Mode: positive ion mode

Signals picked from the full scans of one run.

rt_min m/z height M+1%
12.83 341.897 4.1e0 -
12.84 468.403 1.7e1 -
12.84 182.197 4.1e0 -
12.84 111.837 3.0e0 -
12.84 128.036 3.0e0 -
12.85 245.886 1.4e1 -
12.85 126.966 6.1e0 -
12.85 100.959 5.8e0 -
12.85 130.006 5.1e0 -
12.85 226.002 2.0e0 -
12.85 241.886 2.7e1 -
12.86 113.018 2.6e1 -
12.86 244.891 1.3e1 -
12.87 178.998 1.2e1 -
12.87 130.968 1.2e1 -
12.87 102.085 5.1e0 -
12.88 408.362 1.0e1 -
12.90 149.034 8.1e0 -
12.90 196.007 7.1e0 -
12.90 385.302 1.5e1 -
12.90 117.960 1.2e1 -
12.90 334.321 5.1e0 -
12.90 209.018 2.0e0 -
12.91 284.913 1.3e1 -
12.91 171.997 5.1e0 -
12.93 182.979 3.2e1 -
12.93 185.989 4.9e0 -
12.94 114.013 1.2e1 -
12.95 337.277 2.3e1 -
12.95 101.011 1.0e1 -
12.95 208.940 2.0e0 -
12.96 181.993 3.0e0 -
12.98 156.990 1.5e1 -
12.98 619.454 6.8e0 -
12.98 176.959 2.0e0 -
12.99 130.974 1.0e1 -
12.99 102.502 5.1e0 -
12.99 640.200 4.1e0 -
12.99 102.028 3.0e0 -
13.00 101.507 6.9e0 -
13.01 408.350 5.1e0 -
13.01 111.914 3.0e0 -
13.01 473.365 1.0e1 -
13.01 102.128 8.1e0 -
13.02 142.992 1.5e1 -
13.02 138.979 1.4e1 -
13.02 185.987 5.1e0 -
13.02 202.996 4.1e0 -
13.02 111.694 3.0e0 -
13.02 249.892 3.0e0 -
13.03 223.998 2.1e1 -
13.03 110.519 6.1e0 -
13.03 224.990 5.1e0 -
13.03 360.827 3.7e0 -
13.05 165.984 1.7e1 -
13.05 112.967 5.1e0 -
13.06 256.919 8.1e0 -
13.06 108.961 5.1e0 -
13.06 112.350 2.0e0 -
13.06 295.901 8.1e0 -
13.06 109.515 3.0e0 -
13.07 337.281 2.7e1 -
13.07 156.999 1.2e1 -
13.07 119.957 4.1e0 -
13.08 149.027 7.1e0 -
13.08 146.985 5.1e0 -
13.08 112.090 3.0e0 -
13.09 116.981 3.0e0 -
13.09 435.256 3.0e0 -
13.10 101.071 1.6e1 -
13.10 634.466 5.1e0 -
13.10 166.959 4.1e0 -
13.11 112.520 2.1e1 -
13.11 152.991 2.0e0 -
13.12 158.968 3.6e1 14
13.12 113.967 2.9e1 -
13.12 145.963 1.9e1 -
13.12 101.967 4.4e0 -
13.12 112.957 3.1e0 -
13.12 111.458 3.0e0 -
13.13 341.262 6.1e0 -
13.14 570.465 6.1e0 -
13.14 354.929 4.1e0 -
13.15 178.998 7.7e0 -
13.15 109.969 5.1e0 -
13.15 160.984 5.1e0 -
13.15 139.025 3.0e0 -
13.15 112.084 3.0e0 -
13.16 241.890 2.7e1 -
13.16 137.967 1.7e1 -
13.16 112.699 3.0e0 -
13.16 131.532 3.0e0 -
13.17 100.960 6.1e0 -
13.17 102.126 5.1e0 -
13.17 171.988 3.0e0 -
13.17 102.035 3.0e0 -
13.17 148.974 2.0e0 -
13.19 182.964 3.6e1 -
13.19 112.521 2.7e1 -
13.19 165.992 1.6e1 -
